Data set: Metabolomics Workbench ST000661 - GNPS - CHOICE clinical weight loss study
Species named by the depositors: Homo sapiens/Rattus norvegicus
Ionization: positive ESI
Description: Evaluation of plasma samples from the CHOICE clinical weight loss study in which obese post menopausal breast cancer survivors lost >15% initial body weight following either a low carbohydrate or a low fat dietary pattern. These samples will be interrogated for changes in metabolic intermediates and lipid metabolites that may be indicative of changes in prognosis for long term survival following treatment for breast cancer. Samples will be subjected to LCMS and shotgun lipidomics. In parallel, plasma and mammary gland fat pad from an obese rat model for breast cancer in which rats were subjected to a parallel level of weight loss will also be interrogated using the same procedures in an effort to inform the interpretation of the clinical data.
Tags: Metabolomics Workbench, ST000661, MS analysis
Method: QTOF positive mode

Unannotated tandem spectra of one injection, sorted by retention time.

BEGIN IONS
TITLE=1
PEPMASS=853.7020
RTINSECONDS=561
59.0622 4
479.4853 6
547.4630 5
551.5018 4
597.4857 3
647.4901 6
768.6082 4
836.6796 4
843.6332 9
853.7054 100
END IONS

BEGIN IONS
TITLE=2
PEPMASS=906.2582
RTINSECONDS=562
221.0826 2
281.0506 3
341.0140 7
355.0723 11
369.1196 3
429.0863 16
503.1033 3
893.6688 4
893.7082 11
906.2627 100
END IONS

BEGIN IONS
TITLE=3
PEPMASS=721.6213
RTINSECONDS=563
59.0638 12
451.2195 3
580.5517 1
719.3300 1
721.6241 100
END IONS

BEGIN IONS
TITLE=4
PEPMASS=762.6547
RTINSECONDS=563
184.0746 8
463.3810 10
465.3948 9
489.3952 11
491.4086 8
517.4291 7
547.4736 9
575.5074 21
603.5391 14
762.6624 100
END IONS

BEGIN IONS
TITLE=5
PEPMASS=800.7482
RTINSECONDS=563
184.0730 6
264.2692 24
502.5014 17
520.5078 6
576.5080 8
577.5139 11
599.5068 10
782.5739 7
782.7411 100
800.7502 56
END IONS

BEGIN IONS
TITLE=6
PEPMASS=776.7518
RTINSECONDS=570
477.3964 8
479.4081 9
494.4954 21
505.4209 11
512.5038 7
520.5098 12
522.5234 25
575.5029 33
758.7376 19
776.7492 100
END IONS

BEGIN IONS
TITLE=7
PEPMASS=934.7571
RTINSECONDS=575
339.2919 2
589.4759 2
599.5018 4
613.4761 3
621.4812 2
623.5023 26
625.5189 9
647.5048 5
917.7207 9
934.7571 100
END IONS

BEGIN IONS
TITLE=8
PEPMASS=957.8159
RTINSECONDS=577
59.0648 4
59.0736 1
763.5972 4
872.6760 9
872.7061 1
872.7581 1
945.6834 3
945.7035 2
954.7543 1
957.8209 100
END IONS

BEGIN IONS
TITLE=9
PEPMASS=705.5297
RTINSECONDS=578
184.0729 6
247.2426 5
265.2528 18
293.2826 4
349.2737 6
387.2511 4
405.2711 18
423.2810 6
423.3120 5
705.5260 100
END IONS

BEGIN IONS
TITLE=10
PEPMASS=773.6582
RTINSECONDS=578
184.0731 10
519.4377 4
545.4614 12
573.4840 9
713.6295 5
723.6316 9
731.5953 5
755.6442 11
755.6851 4
773.6630 100
END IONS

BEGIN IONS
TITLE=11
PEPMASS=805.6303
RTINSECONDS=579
223.0424 3
474.3234 5
577.5176 4
745.5108 5
745.6265 9
746.4852 5
787.5878 5
787.6663 13
787.7479 4
805.6259 100
END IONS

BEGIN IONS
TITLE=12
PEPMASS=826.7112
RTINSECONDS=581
161.1336 5
184.0740 2
525.3937 16
527.4100 27
529.4240 11
577.5162 4
603.5335 100
808.5918 2
808.6894 2
821.6619 14
END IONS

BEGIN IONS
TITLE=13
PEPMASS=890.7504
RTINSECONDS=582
545.4569 76
569.4606 24
571.4742 25
575.5020 100
577.5201 88
591.4987 67
617.5128 67
623.5017 29
873.6974 24
873.7495 34
END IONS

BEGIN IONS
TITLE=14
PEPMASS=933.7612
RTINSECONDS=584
59.0640 6
603.5440 1
848.6809 15
848.7462 1
873.6827 1
921.6571 1
921.7043 9
930.8741 2
933.7671 100
END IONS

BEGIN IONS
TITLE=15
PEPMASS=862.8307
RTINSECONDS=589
547.4660 14
549.4882 13
575.5023 81
577.5147 6
579.5253 6
601.5140 19
603.5350 100
845.7278 11
860.0546 6
862.8263 55
END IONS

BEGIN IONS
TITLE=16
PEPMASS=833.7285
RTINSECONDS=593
59.0654 5
543.4303 4
573.4911 3
577.5159 5
578.5068 4
595.4740 2
815.6636 4
815.8074 2
823.6785 51
833.7289 100
END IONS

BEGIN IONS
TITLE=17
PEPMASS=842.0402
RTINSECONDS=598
549.4785 43
573.4848 34
576.5156 27
599.5141 52
601.5107 21
628.9948 85
629.9929 71
824.0269 32
827.6973 100
827.7317 65
END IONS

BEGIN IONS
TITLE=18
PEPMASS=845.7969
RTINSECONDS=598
546.4586 28
547.4709 66
548.4736 100
550.4895 41
572.4739 32
573.4861 41
574.4894 77
599.5018 34
600.5056 75
828.7137 65
END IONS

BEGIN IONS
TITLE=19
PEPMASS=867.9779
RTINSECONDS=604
263.2563 19
577.5333 16
578.5195 16
579.5140 36
579.5469 22
580.5344 62
599.5140 33
853.7079 100
853.7288 55
853.7781 15
END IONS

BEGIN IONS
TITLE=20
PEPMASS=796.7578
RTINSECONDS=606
496.4424 71
497.4474 68
522.4587 85
523.4633 100
524.4749 32
525.4758 31
550.4929 57
551.4912 79
578.5199 43
579.5249 62
END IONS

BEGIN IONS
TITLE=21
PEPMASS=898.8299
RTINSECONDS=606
576.5052 20
577.5088 19
598.4901 39
599.4965 66
600.5059 57
601.5118 81
602.5217 43
603.5246 50
625.5099 16
881.7492 100
END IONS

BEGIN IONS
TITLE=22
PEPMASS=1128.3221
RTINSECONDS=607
221.0841 2
281.0511 3
295.1041 2
341.0170 5
355.0709 12
429.0888 13
503.1084 5
577.1308 2
1111.2916 4
1128.3112 100
END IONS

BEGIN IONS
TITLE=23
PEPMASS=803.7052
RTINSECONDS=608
521.4592 9
523.4711 11
547.4734 16
549.4849 9
575.5021 15
577.5177 3
603.5262 3
743.6222 3
785.6919 9
803.7098 100
END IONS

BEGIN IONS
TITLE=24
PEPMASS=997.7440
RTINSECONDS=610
195.0375 19
295.2440 7
340.2954 8
649.5160 55
650.5223 100
651.5334 48
652.5399 95
698.5213 21
980.7670 12
994.6392 18
END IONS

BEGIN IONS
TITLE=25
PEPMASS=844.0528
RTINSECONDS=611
184.0760 30
203.1120 9
393.0402 19
427.3497 26
429.3604 13
563.4052 23
587.5928 8
630.9917 24
826.0275 18
826.7041 100
END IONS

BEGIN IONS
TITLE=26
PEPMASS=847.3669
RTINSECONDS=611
547.4733 53
548.4782 10
549.4885 100
550.4899 22
573.4874 81
574.4923 17
575.5030 78
576.5081 16
601.5187 45
829.7286 17
END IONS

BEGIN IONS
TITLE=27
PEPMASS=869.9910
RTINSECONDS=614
264.2699 30
265.2728 41
535.4766 63
537.4882 49
549.4962 42
561.4873 45
563.4946 45
575.5037 100
587.5956 29
589.5145 28
END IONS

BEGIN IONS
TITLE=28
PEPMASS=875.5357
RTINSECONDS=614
575.4976 55
576.5076 90
577.5114 100
578.5132 52
600.5045 48
601.5101 74
602.5150 52
603.5268 24
857.7503 34
858.7545 34
END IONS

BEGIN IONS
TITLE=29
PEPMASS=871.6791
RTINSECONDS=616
195.0352 15
233.1911 16
573.4857 31
574.4970 15
575.5018 54
577.5137 26
599.4984 50
600.5055 24
855.7463 24
866.7210 100
END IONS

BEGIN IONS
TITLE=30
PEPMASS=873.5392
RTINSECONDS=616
573.4871 36
574.4908 52
575.5028 68
576.5063 100
577.5180 32
578.5214 45
599.5035 47
600.5065 83
602.5225 37
856.7463 54
END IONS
